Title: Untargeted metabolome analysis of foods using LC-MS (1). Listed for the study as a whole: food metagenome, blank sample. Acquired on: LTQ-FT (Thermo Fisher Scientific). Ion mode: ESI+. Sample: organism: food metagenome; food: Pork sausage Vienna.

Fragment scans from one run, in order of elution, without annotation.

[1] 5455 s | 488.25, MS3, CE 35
strong (>30%): 375.2600 403.1203 460.3674
medium (5-30%): 312.1686 337.3088 338.1884 356.6873 374.2426 402.0313 459.7139
weak (<5%): 229.2242 311.2733

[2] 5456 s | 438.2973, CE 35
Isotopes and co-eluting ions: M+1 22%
strong (>30%): 420.3299
medium (5-30%): 284.3237
weak (<5%): 266.2425

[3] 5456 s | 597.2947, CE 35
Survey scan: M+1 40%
strong (>30%): 512.2827
medium (5-30%): 286.2258 312.2473 427.2589 484.3033 513.2491

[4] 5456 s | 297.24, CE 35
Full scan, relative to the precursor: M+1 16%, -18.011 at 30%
strong (>30%): 279.1631

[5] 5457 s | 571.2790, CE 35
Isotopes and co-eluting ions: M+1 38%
strong (>30%): 487.2867 488.2880
medium (5-30%): 486.2013

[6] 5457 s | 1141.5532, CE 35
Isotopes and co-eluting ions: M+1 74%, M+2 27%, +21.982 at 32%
strong (>30%): 341.6476 682.7723 1084.8986 1124.0444

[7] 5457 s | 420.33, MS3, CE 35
strong (>30%): 266.3027

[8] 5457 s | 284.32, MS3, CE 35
strong (>30%): 266.3791
medium (5-30%): 88.0627 240.2563

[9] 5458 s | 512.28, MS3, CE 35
strong (>30%): 427.1535 484.2651
medium (5-30%): 279.0849 280.0367 293.2060 305.1372 381.1593 385.0477 390.1858 399.2122 409.1882 470.0990 494.3882
weak (<5%): 468.2956

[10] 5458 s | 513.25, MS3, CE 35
strong (>30%): 400.2998 428.2567 485.2263
medium (5-30%): 279.1687 280.1433 305.1880 306.1376 346.2698 382.3044 390.4838 391.2535 410.1870 427.1774 471.4931 495.3173
weak (<5%): 276.7920 386.1624 399.1280

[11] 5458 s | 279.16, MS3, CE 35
strong (>30%): 261.1971
medium (5-30%): 94.9217 135.1374 146.9395 161.0547 165.1220 197.1272 221.1017 243.1953
weak (<5%): 183.1860 237.2796

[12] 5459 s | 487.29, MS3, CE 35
strong (>30%): 374.2025 401.3716 402.1518 459.2606
medium (5-30%): 230.1682 294.3692 311.2799 326.0634 337.0549 373.2324 375.1653 403.2081 460.2803 469.4198
weak (<5%): 310.2488 320.2675 346.2795

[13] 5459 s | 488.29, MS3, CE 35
strong (>30%): 375.3044 402.3009 403.2392 460.2102
medium (5-30%): 311.1695 320.4489 337.2726 338.1852 373.1934 374.2226 401.0403
weak (<5%): 195.2071 200.9003 230.2577 321.2880 333.1084 346.5282 458.3356

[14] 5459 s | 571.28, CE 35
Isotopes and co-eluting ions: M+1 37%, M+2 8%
strong (>30%): 486.2344

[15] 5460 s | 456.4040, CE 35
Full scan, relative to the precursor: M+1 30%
strong (>30%): 397.3629
medium (5-30%): 277.0487 295.2224

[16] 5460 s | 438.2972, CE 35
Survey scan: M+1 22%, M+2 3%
strong (>30%): 420.3051
medium (5-30%): 284.3033
weak (<5%): 266.3244

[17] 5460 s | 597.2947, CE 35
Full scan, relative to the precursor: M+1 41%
strong (>30%): 512.2495 513.2564
medium (5-30%): 286.1674 312.1921 427.2025 484.3095

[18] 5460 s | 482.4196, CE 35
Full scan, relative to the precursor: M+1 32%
strong (>30%): 241.1143 255.1579 269.0216 283.0666 297.2157 311.3029 321.3873 325.2756 339.3878 353.3818 381.4288 423.2986
medium (5-30%): 143.8460 149.0435 156.8141 181.0614 209.0506 219.1983

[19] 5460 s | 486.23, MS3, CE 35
strong (>30%): 373.2512 401.1571 458.2274
medium (5-30%): 229.0936 336.3134
weak (<5%): 310.2717 468.3063

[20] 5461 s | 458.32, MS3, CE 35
strong (>30%): 345.2683
medium (5-30%): 168.9723 331.1981 336.3328 355.1378 373.3004 375.3451
weak (<5%): 199.4154

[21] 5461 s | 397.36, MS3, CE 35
strong (>30%): 295.1575
medium (5-30%): 276.9358
weak (<5%): 122.8837

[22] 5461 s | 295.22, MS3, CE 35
strong (>30%): 96.0977 111.0546 277.2927
medium (5-30%): 96.9892 144.3633

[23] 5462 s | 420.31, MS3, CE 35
strong (>30%): 266.3152

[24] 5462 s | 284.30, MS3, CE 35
strong (>30%): 266.4206
medium (5-30%): 96.8852 240.1526

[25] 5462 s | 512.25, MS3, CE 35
strong (>30%): 399.2971 427.2510 484.3522
medium (5-30%): 277.2120 279.1103 280.1220 305.1498 336.3142 385.2409 390.2117 409.1458 468.4334 494.3423
weak (<5%): 381.2595 470.1016

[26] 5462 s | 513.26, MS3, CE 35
strong (>30%): 400.1306 427.1776 428.2488 485.2612
medium (5-30%): 277.2162 278.5018 279.9471 299.1672 306.2337 381.9961 384.1808 386.2347 391.2595 399.2059 410.3301 469.3196 484.3403 495.3804

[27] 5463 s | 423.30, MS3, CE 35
strong (>30%): 221.2818 304.4162 367.5401
medium (5-30%): 353.4398 383.6210

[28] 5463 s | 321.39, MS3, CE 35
strong (>30%): 303.3292
medium (5-30%): 90.9421 204.7906 206.9864 215.3271
weak (<5%): 125.0116

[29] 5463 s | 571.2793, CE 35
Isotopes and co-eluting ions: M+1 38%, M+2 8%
strong (>30%): 486.2346

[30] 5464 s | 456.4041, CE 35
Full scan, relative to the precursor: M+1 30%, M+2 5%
strong (>30%): 397.3943
medium (5-30%): 295.1501
